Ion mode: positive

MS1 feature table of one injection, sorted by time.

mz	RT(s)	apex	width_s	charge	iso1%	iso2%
156.990	955	2.1e5	47	-	-	-
275.020	958	9.7e5	13	-	-	-
351.955	958	5.9e5	16	-	-	-
208.191	958	5.7e5	16	-	-	-
273.167	958	3.9e5	16	-	-	-
327.948	958	3.4e5	72	-	-	-
200.996	962	4.5e5	32	-	-	-
258.886	962	2.4e5	69	-	-	-
217.998	962	2.3e5	28	-	-	-
139.988	962	1.9e5	57	-	-	-
184.986	965	1.2e6	35	-	-	-
228.986	965	7.2e5	50	-	-	-
225.987	965	7.0e5	47	-	-	-
245.993	965	6.6e5	19	-	-	-
259.016	965	4.3e5	35	-	-	-
226.012	965	4.2e5	28	-	-	-
172.977	965	4.0e5	32	-	-	-
145.438	965	3.9e5	63	-	-	-
199.996	965	3.3e5	19	-	-	-
217.998	965	2.2e5	25	-	-	-
229.141	968	4.5e5	60	-	-	-
249.970	968	3.4e5	41	-	-	-
235.980	968	3.0e5	76	-	-	-
238.935	968	2.9e5	41	-	-	-
234.034	968	2.9e5	57	-	-	-
183.988	968	1.6e5	16	-	-	-
214.004	971	1.2e6	60	-	-	-
420.319	971	8.5e5	91	-	-	-
217.003	971	7.0e5	16	-	-	-
331.885	971	6.2e5	82	-	-	-
304.014	971	5.2e5	32	-	-	-
241.216	971	2.3e5	123	-	-	-
209.981	971	2.1e5	28	-	-	-
113.964	971	2.0e5	50	-	-	-
141.983	971	1.5e5	35	-	-	-
442.337	974	5.6e5	16	-	-	-
234.943	974	4.7e5	60	-	-	-
113.991	974	4.1e5	526	-	-	-
232.967	974	3.9e5	22	-	-	-
173.030	974	3.2e5	22	-	-	-
